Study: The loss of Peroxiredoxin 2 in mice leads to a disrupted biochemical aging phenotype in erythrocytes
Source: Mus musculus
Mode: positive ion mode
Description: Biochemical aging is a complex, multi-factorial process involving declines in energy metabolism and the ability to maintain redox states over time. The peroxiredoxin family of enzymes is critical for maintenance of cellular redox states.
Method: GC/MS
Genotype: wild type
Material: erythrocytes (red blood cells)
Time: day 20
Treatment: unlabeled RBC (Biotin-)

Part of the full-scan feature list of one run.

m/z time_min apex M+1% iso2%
147.1 3.37 1.1e7 15 7
146.2 3.37 1.5e6 - -
66.1 3.37 1.1e6 12 -
203.2 3.37 9.4e5 - -
114.1 3.37 5.5e5 - -
145.3 3.37 5.3e5 - -
131.1 3.37 5.2e5 - -
58.1 3.39 1.1e7 - -
101.1 3.39 8.5e6 - -
86.1 3.39 3.5e6 6 -
72.0 3.39 3.4e6 - -
56.1 3.39 9.7e5 - -
73.0 3.41 3.3e7 12 25
70.1 3.41 2.3e7 8 -
144.1 3.41 1.4e7 12 5
159.1 3.41 9.7e6 15 5
116.1 3.41 5.6e6 13 5
102.1 3.41 4.9e6 - -
158.2 3.41 3.6e6 - -
59.1 3.41 2.1e6 - -
100.1 3.41 1.4e6 - -
103.1 3.41 8.3e5 - -
115.2 3.41 8.0e5 - -
142.2 3.41 7.7e5 - -
131.1 3.41 6.4e5 - -
61.1 3.41 6.2e5 10 19
64.3 3.41 5.5e5 - -
60.1 3.41 4.9e5 - -
57.1 3.41 4.7e5 - -
156.9 3.41 4.5e5 - -
141.4 3.41 3.7e5 - -
69.1 3.42 4.2e6 - -
115.6 3.42 2.0e6 - -
68.1 3.42 1.2e6 - -
55.1 3.42 7.4e5 - -
142.8 3.42 7.1e5 - -
64.7 3.42 3.5e5 - -
158.1 3.44 6.9e5 - -
130.1 3.45 5.1e6 11 4
59.1 3.45 7.5e5 - -
129.1 3.45 4.2e5 - -
98.7 3.49 5.1e5 - -
79.7 3.49 4.4e5 10 -
174.1 3.50 2.8e7 15 7
73.0 3.50 2.2e7 8 -
100.0 3.50 2.1e7 11 5
59.1 3.50 7.0e6 8 3
86.1 3.50 4.3e6 10 4
130.0 3.50 2.7e6 - -
99.1 3.50 1.6e6 - -
189.2 3.50 1.5e6 22 17
117.1 3.50 1.2e6 14 10
172.9 3.50 1.0e6 - -
131.1 3.50 9.7e5 - -
172.2 3.50 8.8e5 - -
58.1 3.50 7.5e5 - -
116.0 3.50 6.7e5 - -
114.1 3.50 6.7e5 - -
85.1 3.50 5.3e5 - -
129.2 3.50 4.6e5 - -
158.1 3.50 3.7e5 10 11
115.1 3.50 3.6e5 - -
171.4 3.50 3.5e5 - -
132.1 3.50 3.2e5 - -
79.2 3.50 3.7e5 - -
113.1 3.51 5.0e6 - -
54.0 3.51 9.6e5 - -
56.1 3.52 1.6e7 4 -
71.1 3.52 6.8e6 - -
70.1 3.52 2.7e6 - -
55.1 3.52 1.0e6 - -
112.1 3.52 7.8e5 - -
68.0 3.52 3.3e5 - -
163.0 3.54 1.6e6 16 -
78.1 3.54 5.3e5 - -
170.2 3.54 4.8e5 - -
171.1 3.55 5.3e6 17 -
64.1 3.55 3.4e5 - -
142.9 3.56 4.1e6 - -
73.0 3.56 1.0e8 7 3
144.1 3.56 9.1e7 12 4
158.1 3.56 3.0e7 15 3
59.1 3.56 1.3e7 8 3
70.1 3.56 5.7e6 - -
102.1 3.56 5.6e6 12 4
100.1 3.56 4.7e6 - -
142.1 3.56 3.8e6 - -
56.1 3.56 2.8e6 - -
58.1 3.56 2.8e6 - -
57.1 3.56 2.4e6 - -
98.1 3.56 2.3e6 - -
86.1 3.56 2.3e6 - -
114.0 3.56 1.8e6 - -
157.0 3.56 1.8e6 - -
71.2 3.56 1.8e6 - -
55.1 3.56 1.7e6 - -
156.2 3.56 1.6e6 - -
84.1 3.56 1.4e6 - -
101.2 3.56 1.1e6 - -
64.6 3.56 1.0e6 - -
